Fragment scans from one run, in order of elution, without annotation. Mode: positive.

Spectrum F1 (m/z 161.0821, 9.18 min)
161.0821 ... 1000 | 120.0557 ... 766 | 121.0637 ... 589 | 93.0450 ... 290 | 79.0295 ... 239 | 134.0712 ... 212 | 68.0500 ... 204 | 80.0373 ... 139 | 105.0699 ... 86 | 119.0858 ... 85 | 95.0609 ... 79 | 119.0606 ... 76 | 96.0449 ... 70 | 138.0665 ... 64 | 107.0607 ... 57 | 133.1010 ... 50 | 54.0344 ... 50 | 133.0636 ... 48

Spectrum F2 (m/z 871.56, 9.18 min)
592.2632 ... 1000 | 591.2596 ... 478 | 593.2675 ... 378 | 533.2501 ... 153 | 532.2430 ... 129 | 594.2733 ... 63 | 531.2386 ... 54 | 534.2559 ... 41

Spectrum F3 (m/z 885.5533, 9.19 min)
547.2343 ... 1000 | 607.2557 ... 528 | 548.2401 ... 489 | 608.2585 ... 122 | 606.2471 ... 96 | 502.2369 ... 91 | 501.2272 ... 74 | 549.2455 ... 72 | 475.2102 ... 69 | 503.2437 ... 69 | 63.9873 ... 47 | 446.2469 ... 45 | 534.2264 ... 43

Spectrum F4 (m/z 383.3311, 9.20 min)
81.0703 ... 1000 | 121.1013 ... 933 | 95.0859 ... 866 | 163.1477 ... 840 | 383.3301 ... 608 | 271.2419 ... 573 | 109.1015 ... 567 | 133.1012 ... 507 | 149.1325 ... 501 | 175.1481 ... 490 | 107.0858 ... 489 | 135.1169 ... 480 | 201.1635 ... 393 | 189.1635 ... 346 | 149.0957 ... 331 | 161.1322 ... 315 | 123.1166 ... 314 | 137.0960 ... 297

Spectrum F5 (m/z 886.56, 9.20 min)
547.2338 ... 1000 | 548.2385 ... 798 | 607.2549 ... 530 | 549.2469 ... 390 | 608.2581 ... 340 | 531.2387 ... 266 | 503.2432 ... 189 | 591.2599 ... 171 | 475.2089 ... 165 | 609.2682 ... 142 | 502.2355 ... 133 | 559.2343 ... 120 | 501.2283 ... 90 | 606.2483 ... 89 | 521.2603 ... 75 | 534.2231 ... 64 | 515.2458 ... 60 | 476.2143 ... 59

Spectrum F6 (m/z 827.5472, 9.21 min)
549.2493 ... 1000 | 521.2546 ... 480 | 548.2416 ... 319 | 550.2529 ... 218 | 475.2115 ... 137 | 522.2571 ... 104 | 503.2445 ... 59 | 476.2156 ... 58 | 461.1948 ... 55 | 493.2606 ... 54

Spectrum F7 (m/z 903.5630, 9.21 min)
581.2749 ... 1000 | 565.2432 ... 718 | 538.2558 ... 711 | 503.2433 ... 654 | 537.2487 ... 562 | 521.2540 ... 458 | 582.2782 ... 250 | 566.2477 ... 197 | 494.2667 ... 188 | 547.2322 ... 184 | 504.2469 ... 168 | 607.2532 ... 153 | 493.2638 ... 133 | 539.2596 ... 132 | 507.2375 ... 131 | 625.2638 ... 127 | 522.2576 ... 123 | 465.2272 ... 112

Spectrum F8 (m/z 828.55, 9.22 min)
549.2480 ... 1000 | 550.2518 ... 527 | 521.2535 ... 482 | 548.2409 ... 288 | 522.2571 ... 271 | 475.2109 ... 115 | 476.2148 ... 83 | 503.2434 ... 74 | 551.2545 ... 72 | 493.2606 ... 71 | 461.1950 ... 53 | 69.0703 ... 52 | 63.9742 ... 45 | 504.2458 ... 43

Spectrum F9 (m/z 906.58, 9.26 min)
539.2583 ... 1000 | 567.2556 ... 949 | 538.2539 ... 728 | 627.2795 ... 665 | 540.2633 ... 587 | 504.2473 ... 487 | 566.2478 ... 417 | 568.2612 ... 387 | 505.2509 ... 385 | 628.2838 ... 358 | 522.2581 ... 294 | 523.2629 ... 259 | 537.2488 ... 216 | 503.2429 ... 210 | 626.2721 ... 200 | 521.2538 ... 146 | 549.2415 ... 144 | 565.2429 ... 143

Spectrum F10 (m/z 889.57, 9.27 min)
532.2421 ... 1000 | 560.2369 ... 571 | 531.2389 ... 551 | 592.2629 ... 338 | 516.2474 ... 322 | 504.2478 ... 317 | 550.2527 ... 314 | 533.2461 ... 308 | 559.2332 ... 277 | 486.2380 ... 252 | 503.2437 ... 215 | 515.2418 ... 199 | 549.2476 ... 199 | 561.2399 ... 198 | 485.2327 ... 170 | 591.2596 ... 169 | 610.2733 ... 168 | 522.2620 ... 143

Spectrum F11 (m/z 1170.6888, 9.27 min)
561.2490 ... 1000 | 517.2594 ... 709 | 560.2414 ... 541 | 533.2543 ... 332 | 516.2512 ... 278 | 486.2423 ... 229 | 515.2438 ... 200 | 562.2524 ... 175 | 503.2436 ... 132 | 531.2389 ... 130 | 518.2636 ... 123 | 487.2035 ... 117 | 559.2335 ... 99 | 534.2573 ... 74 | 460.2239 ... 72 | 232.0602 ... 68 | 532.2433 ... 56 | 811.5524 ... 50

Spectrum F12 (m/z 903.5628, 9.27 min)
538.2571 ... 1000 | 537.2502 ... 762 | 503.2444 ... 758 | 565.2448 ... 711 | 521.2552 ... 384 | 547.2343 ... 212 | 504.2481 ... 207 | 566.2484 ... 206 | 539.2608 ... 206 | 493.2625 ... 159 | 607.2548 ... 137 | 465.2285 ... 127 | 581.2764 ... 116 | 522.2590 ... 112 | 466.2354 ... 110 | 494.2665 ... 108 | 625.2656 ... 91 | 477.2688 ... 76

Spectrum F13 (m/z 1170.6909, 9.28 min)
561.2487 ... 1000 | 517.2593 ... 679 | 562.2527 ... 433 | 560.2415 ... 410 | 533.2548 ... 321 | 518.2637 ... 287 | 516.2508 ... 247 | 486.2417 ... 190 | 515.2444 ... 181 | 534.2584 ... 135 | 503.2442 ... 107 | 487.2446 ... 96 | 531.2399 ... 86 | 232.0604 ... 73 | 532.2442 ... 68 | 460.2251 ... 64 | 488.2181 ... 62 | 504.2469 ... 54

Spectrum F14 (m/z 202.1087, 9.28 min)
161.0821 ... 1000 | 120.0558 ... 158 | 202.1086 ... 101 | 162.0864 ... 65 | 179.0930 ... 56 | 93.0451 ... 45 | 79.0295 ... 40

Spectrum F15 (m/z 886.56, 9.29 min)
531.2399 ... 1000 | 559.2346 ... 538 | 503.2447 ... 399 | 591.2607 ... 357 | 515.2449 ... 314 | 549.2504 ... 263 | 485.2343 ... 208 | 547.2343 ... 168 | 609.2706 ... 136 | 548.2402 ... 134 | 521.2611 ... 116 | 475.2102 ... 107 | 541.2235 ... 80 | 459.2173 ... 79 | 607.2557 ... 67 | 513.2290 ... 57 | 477.2255 ... 49 | 502.2361 ... 46

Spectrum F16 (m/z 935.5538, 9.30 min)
503.2467 ... 1000 | 565.2457 ... 853 | 519.2426 ... 377 | 537.2556 ... 290 | 536.2396 ... 284 | 551.2252 ... 250 | 552.2338 ... 249 | 566.2501 ... 239 | 491.2020 ... 219 | 69.0706 ... 215 | 597.2315 ... 205 | 535.2297 ... 196 | 525.2463 ... 196 | 504.2461 ... 180 | 285.1241 ... 177 | 253.1330 ... 176 | 563.2272 ... 172 | 523.1991 ... 165

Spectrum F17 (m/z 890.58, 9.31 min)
533.2448 ... 1000 | 532.2419 ... 979 | 561.2394 ... 547 | 560.2363 ... 493 | 516.2463 ... 387 | 504.2464 ... 378 | 593.2650 ... 368 | 517.2507 ... 358 | 531.2383 ... 350 | 592.2627 ... 336 | 550.2513 ... 308 | 505.2515 ... 305 | 486.2373 ... 285 | 551.2559 ... 279 | 487.2450 ... 218 | 534.2502 ... 206 | 515.2410 ... 196 | 611.2751 ... 169

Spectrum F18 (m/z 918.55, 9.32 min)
519.2414 ... 1000 | 535.2347 ... 1000 | 536.2397 ... 912 | 537.2505 ... 659 | 553.2438 ... 611 | 475.2120 ... 606 | 551.2692 ... 562 | 503.2493 ... 479 | 552.2453 ... 423 | 517.2241 ... 387 | 476.2159 ... 384 | 565.2470 ... 333 | 491.2430 ... 315 | 518.2291 ... 272 | 581.2392 ... 259 | 509.2611 ... 242 | 507.2036 ... 230 | 489.2346 ... 220

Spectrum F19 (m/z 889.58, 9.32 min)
532.2421 ... 1000 | 560.2369 ... 543 | 531.2389 ... 526 | 516.2473 ... 346 | 504.2476 ... 332 | 533.2454 ... 328 | 592.2632 ... 309 | 550.2526 ... 264 | 559.2336 ... 263 | 486.2387 ... 240 | 515.2430 ... 218 | 503.2432 ... 212 | 549.2474 ... 192 | 561.2400 ... 189 | 485.2324 ... 187 | 591.2591 ... 157 | 610.2724 ... 130 | 593.2650 ... 126

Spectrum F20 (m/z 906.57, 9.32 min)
539.2585 ... 1000 | 538.2543 ... 672 | 540.2628 ... 654 | 567.2530 ... 651 | 504.2473 ... 551 | 566.2476 ... 468 | 505.2505 ... 449 | 522.2579 ... 320 | 523.2614 ... 270 | 627.2785 ... 239 | 568.2578 ... 221 | 503.2437 ... 219 | 537.2499 ... 180 | 548.2369 ... 177 | 549.2404 ... 175 | 466.2328 ... 148 | 565.2436 ... 148 | 521.2527 ... 144

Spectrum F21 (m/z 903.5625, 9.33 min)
538.2567 ... 1000 | 565.2446 ... 801 | 503.2440 ... 788 | 537.2498 ... 708 | 521.2550 ... 429 | 504.2481 ... 224 | 547.2341 ... 223 | 539.2603 ... 197 | 566.2476 ... 180 | 607.2552 ... 136 | 493.2631 ... 133 | 465.2297 ... 112 | 522.2585 ... 111 | 494.2663 ... 104 | 581.2767 ... 101 | 466.2343 ... 92 | 625.2663 ... 76 | 451.2124 ... 70

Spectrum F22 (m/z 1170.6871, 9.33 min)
561.2491 ... 1000 | 517.2597 ... 682 | 560.2415 ... 557 | 533.2546 ... 367 | 516.2510 ... 247 | 486.2418 ... 209 | 515.2437 ... 192 | 562.2525 ... 160 | 531.2386 ... 138 | 503.2438 ... 125 | 487.2151 ... 114 | 518.2642 ... 111 | 559.2339 ... 81 | 460.2249 ... 72 | 534.2585 ... 66 | 532.2437 ... 61 | 232.0604 ... 56 | 811.5548 ... 54

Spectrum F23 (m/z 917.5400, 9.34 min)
535.2357 ... 1000 | 475.2145 ... 768 | 551.2690 ... 677 | 552.2588 ... 331 | 519.2476 ... 280 | 517.2260 ... 276 | 536.2397 ... 245 | 553.2433 ... 193 | 489.2325 ... 171 | 537.2565 ... 171 | 534.2277 ... 171 | 491.2520 ... 170 | 476.2187 ... 169 | 463.2055 ... 125 | 524.2468 ... 121 | 518.2311 ... 93 | 509.2628 ... 92 | 507.2037 ... 87

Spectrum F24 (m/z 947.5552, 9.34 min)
536.2449 ... 1000 | 519.2412 ... 760 | 547.2367 ... 601 | 537.2504 ... 593 | 554.2538 ... 593 | 553.2475 ... 563 | 582.2477 ... 530 | 581.2421 ... 482 | 609.2372 ... 450 | 563.2310 ... 314 | 565.2471 ... 311 | 641.2607 ... 310 | 538.2554 ... 284 | 623.2536 ... 267 | 501.2296 ... 262 | 481.2225 ... 246 | 517.2259 ... 222 | 492.2595 ... 213

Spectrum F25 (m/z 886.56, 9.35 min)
531.2408 ... 1000 | 559.2355 ... 517 | 503.2457 ... 443 | 591.2618 ... 337 | 515.2458 ... 324 | 549.2512 ... 269 | 485.2352 ... 219 | 547.2352 ... 196 | 548.2413 ... 135 | 609.2722 ... 133 | 521.2613 ... 122 | 475.2106 ... 102 | 541.2251 ... 81 | 459.2177 ... 65 | 607.2568 ... 61 | 579.2624 ... 58 | 477.2260 ... 56 | 513.2300 ... 54

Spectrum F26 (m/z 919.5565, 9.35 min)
536.2409 ... 1000 | 519.2418 ... 963 | 537.2496 ... 827 | 535.2358 ... 694 | 503.2494 ... 609 | 553.2467 ... 609 | 520.2487 ... 403 | 554.2515 ... 386 | 476.2175 ... 384 | 475.2144 ... 358 | 547.2374 ... 354 | 581.2401 ... 351 | 565.2465 ... 341 | 552.2695 ... 327 | 563.2287 ... 312 | 538.2578 ... 290 | 607.2581 ... 280 | 641.2625 ... 280

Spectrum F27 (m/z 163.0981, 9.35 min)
122.0718 ... 1000 | 54.0347 ... 874 | 163.0983 ... 817 | 136.0873 ... 623 | 81.0454 ... 561 | 95.0611 ... 128 | 80.0378 ... 85 | 121.0641 ... 82 | 97.0767 ... 57 | 140.0823 ... 55 | 135.1045 ... 49 | 123.0794 ... 45 | 121.0765 ... 44

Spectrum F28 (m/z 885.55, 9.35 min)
547.2357 ... 1000 | 503.2456 ... 775 | 607.2568 ... 330 | 579.2622 ... 281 | 501.2299 ... 200 | 548.2421 ... 180 | 549.2513 ... 179 | 475.2103 ... 117 | 531.2412 ... 114 | 534.2274 ... 111 | 521.2609 ... 98 | 502.2383 ... 87 | 491.2050 ... 83 | 519.2405 ... 64 | 535.2809 ... 59 | 559.2352 ... 58 | 606.2484 ... 49 | 477.2207 ... 49

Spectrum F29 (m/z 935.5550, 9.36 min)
565.2463 ... 1000 | 503.2489 ... 645 | 519.2438 ... 535 | 491.2017 ... 385 | 551.2307 ... 370 | 566.2488 ... 292 | 537.2440 ... 278 | 492.2115 ... 273 | 623.2538 ... 270 | 535.2389 ... 261 | 493.2227 ... 253 | 536.2431 ... 246 | 564.2402 ... 225 | 563.2312 ... 217 | 267.1490 ... 216 | 552.2363 ... 209 | 285.1240 ... 192 | 501.2346 ... 189

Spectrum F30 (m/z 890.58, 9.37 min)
532.2436 ... 1000 | 533.2464 ... 981 | 561.2412 ... 541 | 560.2382 ... 511 | 504.2487 ... 368 | 516.2484 ... 355 | 531.2405 ... 349 | 593.2678 ... 345 | 517.2516 ... 327 | 550.2524 ... 315 | 505.2523 ... 306 | 592.2640 ... 290 | 486.2395 ... 281 | 551.2574 ... 277 | 534.2499 ... 212 | 487.2469 ... 199 | 515.2430 ... 186 | 559.2347 ... 161

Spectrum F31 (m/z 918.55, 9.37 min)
535.2355 ... 1000 | 551.2694 ... 652 | 536.2401 ... 630 | 475.2138 ... 594 | 519.2438 ... 545 | 552.2750 ... 507 | 553.2469 ... 365 | 547.2369 ... 353 | 476.2174 ... 319 | 537.2540 ... 317 | 517.2263 ... 313 | 607.2575 ... 290 | 641.2625 ... 226 | 491.2436 ... 217 | 563.2303 ... 214 | 503.2538 ... 210 | 581.2411 ... 186 | 489.2359 ... 185

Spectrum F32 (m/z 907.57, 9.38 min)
540.2630 ... 1000 | 539.2594 ... 903 | 505.2514 ... 600 | 567.2526 ... 550 | 541.2669 ... 476 | 568.2549 ... 449 | 538.2554 ... 446 | 504.2479 ... 431 | 523.2624 ... 331 | 506.2548 ... 312 | 566.2486 ... 302 | 522.2581 ... 233 | 524.2655 ... 210 | 549.2399 ... 175 | 550.2457 ... 161 | 503.2441 ... 160 | 495.2731 ... 150 | 467.2370 ... 146

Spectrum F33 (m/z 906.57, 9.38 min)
539.2596 ... 1000 | 538.2553 ... 686 | 540.2642 ... 634 | 504.2486 ... 529 | 567.2521 ... 515 | 505.2517 ... 477 | 566.2487 ... 470 | 522.2589 ... 294 | 523.2627 ... 274 | 503.2444 ... 237 | 537.2513 ... 178 | 549.2418 ... 166 | 548.2385 ... 162 | 565.2460 ... 158 | 521.2542 ... 150 | 495.2694 ... 147 | 494.2698 ... 145 | 568.2549 ... 144

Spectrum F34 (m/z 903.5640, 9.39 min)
538.2583 ... 1000 | 503.2454 ... 852 | 565.2456 ... 790 | 537.2512 ... 729 | 521.2565 ... 466 | 566.2509 ... 261 | 504.2494 ... 247 | 547.2345 ... 208 | 539.2617 ... 203 | 493.2624 ... 174 | 607.2554 ... 146 | 522.2590 ... 122 | 465.2282 ... 119 | 466.2370 ... 104 | 625.2670 ... 104 | 581.2759 ... 96 | 477.2666 ... 89 | 548.2397 ... 86

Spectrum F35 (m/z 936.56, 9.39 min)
565.2454 ... 1000 | 566.2499 ... 513 | 519.2422 ... 512 | 503.2505 ... 487 | 491.2015 ... 427 | 492.2124 ... 411 | 623.2513 ... 347 | 493.2224 ... 337 | 551.2299 ... 313 | 564.2373 ... 251 | 520.2493 ... 249 | 537.2323 ... 247 | 536.2361 ... 242 | 504.2566 ... 234 | 624.2548 ... 230 | 267.1491 ... 226 | 552.2374 ... 221 | 501.2323 ... 213

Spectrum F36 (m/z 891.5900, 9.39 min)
533.2466 ... 1000 | 534.2496 ... 670 | 532.2437 ... 663 | 561.2416 ... 533 | 562.2441 ... 384 | 505.2514 ... 346 | 593.2669 ... 339 | 517.2518 ... 338 | 551.2559 ... 285 | 560.2385 ... 277 | 594.2703 ... 270 | 516.2466 ... 263 | 504.2484 ... 263 | 486.2386 ... 223 | 487.2437 ... 223 | 552.2604 ... 212 | 518.2564 ... 208 | 550.2512 ... 201

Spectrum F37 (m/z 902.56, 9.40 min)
503.2437 ... 1000 | 538.2568 ... 914 | 565.2438 ... 877 | 537.2493 ... 733 | 521.2544 ... 461 | 547.2332 ... 238 | 493.2611 ... 146 | 607.2540 ... 137 | 465.2276 ... 120 | 581.2750 ... 116 | 504.2481 ... 96 | 625.2646 ... 89 | 466.2358 ... 88 | 566.2482 ... 79 | 477.2688 ... 76 | 606.2458 ... 71 | 492.2044 ... 68 | 579.2592 ... 64

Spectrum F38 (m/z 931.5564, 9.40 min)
547.2334 ... 1000 | 503.2454 ... 533 | 607.2540 ... 401 | 575.2283 ... 336 | 548.2372 ... 286 | 501.2289 ... 224 | 635.2505 ... 201 | 531.2397 ... 186 | 537.2501 ... 168 | 519.2399 ... 156 | 579.2587 ... 144 | 502.2416 ... 123 | 608.2583 ... 123 | 504.2480 ... 119 | 475.2063 ... 118 | 557.2184 ... 117 | 565.2458 ... 115 | 538.2560 ... 99

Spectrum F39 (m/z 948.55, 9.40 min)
537.2485 ... 1000 | 536.2425 ... 875 | 519.2401 ... 743 | 554.2494 ... 649 | 563.2276 ... 586 | 547.2329 ... 548 | 597.2339 ... 521 | 517.2211 ... 486 | 564.2296 ... 473 | 535.2365 ... 454 | 598.2394 ... 450 | 565.2446 ... 441 | 553.2482 ... 433 | 582.2454 ... 418 | 623.2493 ... 389 | 538.2586 ... 388 | 609.2328 ... 380 | 641.2572 ... 362

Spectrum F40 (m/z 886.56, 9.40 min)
531.2386 ... 1000 | 559.2332 ... 529 | 503.2436 ... 464 | 591.2594 ... 334 | 515.2437 ... 327 | 549.2488 ... 269 | 547.2329 ... 242 | 485.2329 ... 211 | 548.2394 ... 150 | 609.2698 ... 130 | 521.2595 ... 121 | 475.2093 ... 118 | 607.2543 ... 83 | 541.2229 ... 83 | 579.2598 ... 78 | 459.2160 ... 69 | 502.2351 ... 57 | 513.2280 ... 56

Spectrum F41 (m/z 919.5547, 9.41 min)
547.2341 ... 1000 | 641.2582 ... 940 | 613.2650 ... 804 | 563.2288 ... 704 | 607.2551 ... 694 | 503.2489 ... 673 | 536.2408 ... 664 | 519.2403 ... 625 | 535.2339 ... 601 | 268.1555 ... 526 | 267.1480 ... 508 | 591.2231 ... 495 | 623.2501 ... 491 | 553.2480 ... 453 | 598.2399 ... 447 | 537.2483 ... 444 | 581.2359 ... 426 | 552.2687 ... 400

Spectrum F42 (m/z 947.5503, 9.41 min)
536.2438 ... 1000 | 519.2401 ... 864 | 537.2509 ... 744 | 597.2322 ... 720 | 563.2300 ... 671 | 547.2339 ... 659 | 517.2244 ... 633 | 535.2361 ... 625 | 641.2609 ... 608 | 554.2532 ... 564 | 623.2498 ... 562 | 553.2450 ... 502 | 581.2392 ... 454 | 521.2162 ... 445 | 613.2648 ... 414 | 582.2471 ... 382 | 501.2272 ... 370 | 253.1332 ... 350

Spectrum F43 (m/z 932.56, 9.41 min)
547.2333 ... 1000 | 548.2371 ... 625 | 503.2457 ... 524 | 607.2545 ... 415 | 575.2264 ... 314 | 504.2478 ... 294 | 608.2555 ... 268 | 501.2292 ... 248 | 531.2396 ... 213 | 502.2378 ... 171 | 576.2314 ... 164 | 519.2379 ... 151 | 520.2457 ... 147 | 537.2513 ... 145 | 538.2564 ... 145 | 635.2488 ... 137 | 549.2414 ... 131 | 579.2612 ... 125

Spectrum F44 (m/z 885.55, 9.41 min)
547.2333 ... 1000 | 503.2436 ... 833 | 607.2542 ... 342 | 579.2594 ... 310 | 531.2385 ... 218 | 549.2489 ... 215 | 501.2279 ... 214 | 548.2398 ... 162 | 475.2090 ... 137 | 521.2595 ... 119 | 534.2252 ... 115 | 559.2331 ... 100 | 502.2366 ... 96 | 491.2039 ... 93 | 519.2385 ... 66 | 591.2597 ... 64 | 535.2650 ... 61 | 515.2444 ... 60

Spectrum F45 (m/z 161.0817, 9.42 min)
161.0819 ... 1000 | 120.0556 ... 748 | 121.0636 ... 564 | 93.0449 ... 291 | 79.0295 ... 278 | 68.0499 ... 191 | 80.0372 ... 188 | 134.0710 ... 161 | 119.0605 ... 74 | 96.0446 ... 72 | 138.0661 ... 64 | 133.0630 ... 58 | 107.0603 ... 57 | 81.0450 ... 49 | 95.0604 ... 48 | 80.0246 ... 41 | 135.0663 ... 41 | 111.0551 ... 38

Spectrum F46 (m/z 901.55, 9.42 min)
503.2450 ... 1000 | 565.2439 ... 693 | 521.2571 ... 262 | 537.2513 ... 209 | 519.2395 ... 203 | 491.2013 ... 149 | 563.2279 ... 117 | 501.2300 ... 115 | 536.2413 ... 115 | 529.2238 ... 98 | 517.2236 ... 97 | 492.2115 ... 97 | 564.2354 ... 94 | 538.2565 ... 87 | 547.2328 ... 79 | 535.2390 ... 70 | 499.2124 ... 66 | 623.2479 ... 64

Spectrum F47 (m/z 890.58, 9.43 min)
532.2416 ... 1000 | 533.2448 ... 990 | 561.2395 ... 572 | 560.2363 ... 526 | 531.2385 ... 389 | 504.2467 ... 379 | 516.2461 ... 373 | 517.2498 ... 332 | 593.2650 ... 332 | 505.2504 ... 321 | 550.2512 ... 306 | 486.2376 ... 300 | 592.2626 ... 293 | 551.2556 ... 268 | 534.2482 ... 226 | 487.2450 ... 224 | 515.2416 ... 190 | 503.2422 ... 181

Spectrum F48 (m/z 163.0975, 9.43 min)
122.0713 ... 1000 | 54.0345 ... 895 | 163.0975 ... 822 | 81.0451 ... 618 | 136.0867 ... 611 | 121.0637 ... 109 | 95.0606 ... 93 | 140.0816 ... 91 | 80.0373 ... 62 | 97.0761 ... 47 | 82.0529 ... 42

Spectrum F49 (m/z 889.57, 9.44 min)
532.2435 ... 1000 | 531.2405 ... 549 | 560.2385 ... 521 | 516.2486 ... 370 | 504.2491 ... 358 | 592.2646 ... 345 | 533.2469 ... 326 | 559.2350 ... 281 | 550.2540 ... 266 | 503.2446 ... 245 | 515.2451 ... 226 | 549.2482 ... 217 | 486.2397 ... 211 | 561.2421 ... 179 | 485.2344 ... 175 | 591.2606 ... 155 | 610.2747 ... 143 | 505.2529 ... 118

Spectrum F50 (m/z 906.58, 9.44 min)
539.2603 ... 1000 | 538.2562 ... 771 | 540.2645 ... 726 | 504.2485 ... 548 | 567.2524 ... 500 | 505.2520 ... 494 | 566.2492 ... 467 | 522.2584 ... 336 | 523.2629 ... 272 | 503.2438 ... 246 | 549.2422 ... 195 | 537.2520 ... 186 | 548.2392 ... 178 | 565.2465 ... 173 | 521.2548 ... 159 | 568.2556 ... 158 | 467.2389 ... 148 | 495.2706 ... 148

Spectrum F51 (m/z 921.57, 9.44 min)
548.2397 ... 1000 | 642.2659 ... 823 | 268.1562 ... 724 | 614.2699 ... 662 | 547.2340 ... 661 | 504.2531 ... 621 | 564.2339 ... 575 | 536.2451 ... 519 | 269.1632 ... 486 | 267.1495 ... 471 | 503.2487 ... 466 | 549.2444 ... 452 | 613.2692 ... 447 | 608.2600 ... 444 | 592.2246 ... 439 | 563.2297 ... 420 | 624.2542 ... 412 | 239.1543 ... 406

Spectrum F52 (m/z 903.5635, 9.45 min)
538.2584 ... 1000 | 565.2460 ... 739 | 503.2458 ... 687 | 537.2516 ... 606 | 521.2567 ... 407 | 504.2496 ... 242 | 566.2491 ... 235 | 547.2349 ... 233 | 539.2617 ... 161 | 493.2647 ... 138 | 607.2567 ... 134 | 522.2617 ... 123 | 465.2297 ... 102 | 548.2424 ... 94 | 494.2684 ... 94 | 466.2350 ... 93 | 492.2074 ... 91 | 581.2800 ... 81

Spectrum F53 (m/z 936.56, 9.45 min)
565.2465 ... 1000 | 519.2426 ... 626 | 566.2495 ... 540 | 491.2043 ... 497 | 492.2131 ... 466 | 503.2534 ... 360 | 493.2243 ... 354 | 623.2526 ... 311 | 520.2463 ... 306 | 551.2292 ... 301 | 624.2545 ... 275 | 564.2368 ... 268 | 563.2309 ... 254 | 501.2308 ... 243 | 537.2347 ... 242 | 552.2360 ... 226 | 536.2354 ... 204 | 253.1341 ... 183

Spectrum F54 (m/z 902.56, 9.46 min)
503.2454 ... 1000 | 565.2451 ... 976 | 538.2579 ... 831 | 537.2509 ... 715 | 521.2565 ... 454 | 547.2344 ... 256 | 519.2396 ... 150 | 493.2665 ... 150 | 607.2555 ... 142 | 491.2025 ... 138 | 492.2082 ... 113 | 465.2286 ... 112 | 501.2300 ... 95 | 566.2490 ... 94 | 625.2658 ... 92 | 581.2772 ... 92 | 504.2519 ... 89 | 466.2369 ... 78

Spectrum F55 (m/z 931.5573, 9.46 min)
547.2346 ... 1000 | 503.2470 ... 438 | 607.2556 ... 416 | 575.2298 ... 379 | 548.2391 ... 285 | 635.2504 ... 216 | 501.2306 ... 215 | 531.2401 ... 191 | 519.2416 ... 158 | 537.2503 ... 152 | 565.2460 ... 143 | 579.2603 ... 143 | 557.2192 ... 125 | 538.2584 ... 124 | 475.2058 ... 109 | 504.2501 ... 106 | 529.2256 ... 106 | 608.2600 ... 105

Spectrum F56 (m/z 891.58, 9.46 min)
533.2460 ... 1000 | 534.2489 ... 680 | 532.2429 ... 675 | 561.2405 ... 554 | 562.2436 ... 408 | 517.2513 ... 370 | 505.2513 ... 354 | 551.2555 ... 339 | 593.2664 ... 325 | 560.2369 ... 313 | 594.2691 ... 285 | 516.2467 ... 280 | 504.2483 ... 260 | 552.2594 ... 259 | 487.2433 ... 250 | 550.2506 ... 233 | 486.2386 ... 225 | 506.2551 ... 216

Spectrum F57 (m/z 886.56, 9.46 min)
531.2396 ... 1000 | 559.2342 ... 524 | 503.2445 ... 431 | 591.2604 ... 333 | 515.2446 ... 319 | 549.2499 ... 257 | 485.2340 ... 222 | 547.2339 ... 200 | 548.2402 ... 138 | 609.2707 ... 123 | 521.2606 ... 111 | 475.2101 ... 111 | 541.2236 ... 81 | 459.2167 ... 70 | 607.2556 ... 64 | 579.2608 ... 60 | 502.2365 ... 56 | 486.2025 ... 55

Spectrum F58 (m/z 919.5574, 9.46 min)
547.2355 ... 1000 | 607.2565 ... 802 | 641.2614 ... 721 | 613.2648 ... 713 | 563.2283 ... 543 | 503.2498 ... 522 | 535.2369 ... 483 | 598.2402 ... 474 | 268.1569 ... 445 | 267.1492 ... 412 | 579.2642 ... 384 | 548.2424 ... 357 | 519.2434 ... 317 | 239.1542 ... 314 | 591.2236 ... 314 | 597.2335 ... 312 | 269.1644 ... 303 | 536.2433 ... 303

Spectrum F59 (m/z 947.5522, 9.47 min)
597.2352 ... 1000 | 563.2311 ... 866 | 536.2441 ... 717 | 641.2607 ... 688 | 623.2527 ... 583 | 519.2446 ... 578 | 535.2408 ... 554 | 517.2251 ... 534 | 613.2681 ... 516 | 521.2193 ... 514 | 547.2391 ... 493 | 598.2414 ... 458 | 537.2524 ... 441 | 553.2474 ... 423 | 591.2258 ... 402 | 595.2571 ... 392 | 554.2514 ... 320 | 501.2307 ... 314

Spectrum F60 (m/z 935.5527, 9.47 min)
565.2453 ... 1000 | 519.2419 ... 525 | 491.2047 ... 431 | 623.2501 ... 383 | 503.2526 ... 338 | 492.2130 ... 292 | 493.2224 ... 288 | 551.2297 ... 284 | 566.2509 ... 265 | 563.2292 ... 260 | 564.2366 ... 242 | 537.2275 ... 229 | 535.2382 ... 199 | 501.2311 ... 197 | 536.2469 ... 195 | 547.2351 ... 188 | 624.2540 ... 157 | 253.1333 ... 153

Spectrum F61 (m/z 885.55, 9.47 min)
547.2344 ... 1000 | 503.2446 ... 813 | 607.2554 ... 352 | 579.2607 ... 300 | 531.2396 ... 229 | 549.2501 ... 216 | 501.2289 ... 206 | 548.2410 ... 155 | 475.2094 ... 135 | 534.2264 ... 118 | 521.2606 ... 116 | 559.2343 ... 108 | 491.2046 ... 88 | 502.2374 ... 86 | 591.2610 ... 71 | 515.2455 ... 67 | 519.2397 ... 65 | 477.2209 ... 61

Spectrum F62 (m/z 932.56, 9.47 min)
547.2347 ... 1000 | 548.2386 ... 670 | 503.2473 ... 508 | 607.2551 ... 440 | 575.2294 ... 351 | 608.2592 ... 271 | 501.2298 ... 260 | 576.2329 ... 245 | 504.2498 ... 244 | 531.2393 ... 241 | 538.2567 ... 201 | 502.2398 ... 188 | 635.2502 ... 177 | 519.2408 ... 164 | 537.2530 ... 157 | 549.2449 ... 146 | 520.2475 ... 146 | 636.2534 ... 137

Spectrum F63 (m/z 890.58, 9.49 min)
532.2444 ... 1000 | 533.2476 ... 954 | 561.2422 ... 561 | 560.2393 ... 489 | 531.2415 ... 362 | 504.2497 ... 358 | 516.2488 ... 347 | 593.2684 ... 335 | 517.2527 ... 325 | 505.2531 ... 313 | 592.2655 ... 304 | 486.2394 ... 301 | 551.2581 ... 283 | 550.2539 ... 283 | 487.2470 ... 225 | 534.2509 ... 204 | 515.2443 ... 192 | 503.2444 ... 181

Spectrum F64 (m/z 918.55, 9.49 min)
547.2370 ... 1000 | 607.2578 ... 970 | 503.2503 ... 608 | 563.2311 ... 576 | 551.2734 ... 566 | 641.2625 ... 565 | 535.2377 ... 561 | 613.2684 ... 536 | 597.2369 ... 467 | 552.2630 ... 447 | 267.1498 ... 385 | 579.2663 ... 380 | 517.2303 ... 349 | 583.2200 ... 348 | 623.2516 ... 323 | 69.0707 ... 312 | 536.2437 ... 310 | 591.2260 ... 307

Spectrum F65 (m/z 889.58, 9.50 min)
532.2441 ... 1000 | 531.2410 ... 557 | 560.2390 ... 509 | 516.2491 ... 339 | 592.2651 ... 322 | 504.2495 ... 319 | 533.2473 ... 304 | 559.2357 ... 274 | 550.2547 ... 267 | 486.2407 ... 238 | 515.2450 ... 230 | 503.2454 ... 202 | 549.2491 ... 193 | 485.2343 ... 177 | 561.2418 ... 163 | 591.2615 ... 161 | 610.2754 ... 121 | 593.2676 ... 115

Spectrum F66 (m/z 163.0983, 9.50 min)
122.0718 ... 1000 | 54.0347 ... 917 | 163.0983 ... 839 | 136.0874 ... 632 | 81.0455 ... 572 | 95.0612 ... 93 | 80.0377 ... 87 | 121.0643 ... 82 | 140.0822 ... 67 | 97.0765 ... 48

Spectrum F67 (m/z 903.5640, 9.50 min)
538.2589 ... 1000 | 565.2463 ... 903 | 503.2464 ... 834 | 537.2524 ... 742 | 521.2578 ... 460 | 547.2356 ... 322 | 566.2500 ... 297 | 504.2524 ... 235 | 539.2628 ... 197 | 519.2408 ... 187 | 607.2554 ... 173 | 491.2046 ... 157 | 493.2589 ... 149 | 492.2069 ... 129 | 465.2292 ... 128 | 625.2673 ... 121 | 548.2403 ... 118 | 520.2461 ... 115

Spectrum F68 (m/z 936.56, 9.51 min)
565.2463 ... 1000 | 519.2427 ... 531 | 566.2510 ... 476 | 491.2051 ... 450 | 492.2121 ... 434 | 503.2534 ... 296 | 551.2344 ... 296 | 564.2357 ... 288 | 623.2487 ... 286 | 624.2552 ... 258 | 563.2298 ... 256 | 493.2260 ... 245 | 501.2320 ... 238 | 518.2343 ... 231 | 536.2480 ... 222 | 537.2352 ... 221 | 535.2415 ... 210 | 521.2236 ... 200

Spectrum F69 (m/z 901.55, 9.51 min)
565.2469 ... 1000 | 503.2528 ... 676 | 519.2416 ... 607 | 491.2034 ... 421 | 529.2256 ... 340 | 501.2330 ... 333 | 563.2308 ... 330 | 517.2267 ... 312 | 537.2559 ... 272 | 564.2375 ... 242 | 499.2150 ... 237 | 623.2520 ... 217 | 492.2138 ... 213 | 535.2417 ... 199 | 518.2333 ... 176 | 547.2369 ... 171 | 536.2452 ... 142 | 527.2103 ... 140

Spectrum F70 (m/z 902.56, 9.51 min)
565.2454 ... 1000 | 503.2468 ... 792 | 538.2583 ... 710 | 537.2519 ... 598 | 521.2581 ... 346 | 547.2345 ... 281 | 519.2403 ... 278 | 491.2042 ... 230 | 501.2314 ... 165 | 492.2103 ... 155 | 607.2559 ... 148 | 564.2349 ... 122 | 566.2501 ... 121 | 563.2286 ... 104 | 465.2302 ... 102 | 493.2576 ... 101 | 520.2468 ... 92 | 529.2239 ... 86

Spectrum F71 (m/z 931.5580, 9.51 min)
547.2346 ... 1000 | 575.2297 ... 467 | 607.2557 ... 459 | 503.2476 ... 435 | 548.2390 ... 303 | 531.2399 ... 260 | 635.2500 ... 240 | 501.2304 ... 222 | 537.2523 ... 174 | 565.2470 ... 154 | 557.2194 ... 152 | 519.2410 ... 152 | 529.2247 ... 119 | 579.2619 ... 118 | 603.2243 ... 113 | 538.2569 ... 109 | 576.2341 ... 106 | 504.2488 ... 106

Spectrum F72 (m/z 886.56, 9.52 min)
531.2397 ... 1000 | 559.2344 ... 517 | 503.2447 ... 374 | 591.2606 ... 327 | 515.2448 ... 318 | 549.2501 ... 250 | 485.2342 ... 224 | 547.2341 ... 140 | 609.2710 ... 132 | 521.2607 ... 116 | 548.2407 ... 110 | 475.2106 ... 105 | 541.2239 ... 75 | 459.2168 ... 68 | 486.2026 ... 55 | 513.2290 ... 47 | 550.2574 ... 47 | 477.2258 ... 47

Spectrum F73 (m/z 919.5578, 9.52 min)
547.2351 ... 1000 | 607.2567 ... 732 | 503.2507 ... 524 | 563.2307 ... 468 | 641.2609 ... 408 | 613.2664 ... 396 | 535.2360 ... 372 | 548.2416 ... 370 | 579.2629 ... 354 | 267.1492 ... 282 | 63.9722 ... 277 | 517.2277 ... 275 | 536.2418 ... 255 | 623.2487 ... 255 | 519.2338 ... 240 | 549.2555 ... 236 | 591.2255 ... 235 | 597.2338 ... 233

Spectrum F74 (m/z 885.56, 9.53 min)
547.2339 ... 1000 | 503.2441 ... 828 | 531.2391 ... 343 | 607.2549 ... 333 | 579.2601 ... 281 | 549.2495 ... 222 | 501.2285 ... 195 | 548.2404 ... 180 | 559.2336 ... 162 | 475.2092 ... 138 | 521.2595 ... 132 | 534.2256 ... 122 | 591.2601 ... 121 | 515.2446 ... 104 | 491.2038 ... 91 | 502.2376 ... 88 | 485.2342 ... 82 | 519.2400 ... 68

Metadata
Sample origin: Euphorbiaceae
Acquired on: Q-Exactive Plus
Study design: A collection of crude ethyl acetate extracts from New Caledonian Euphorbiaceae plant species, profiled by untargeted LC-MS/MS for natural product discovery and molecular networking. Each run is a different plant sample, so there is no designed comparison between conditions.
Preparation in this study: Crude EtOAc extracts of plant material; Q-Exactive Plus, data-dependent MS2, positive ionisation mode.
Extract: ethyl acetate
Method: Q-Exactive Plus, ddMS2, positive mode
Material: plant crude extract
Setting: New Caledonia
Dataset: New Caledonian Euphorbiaceae part1
Accession: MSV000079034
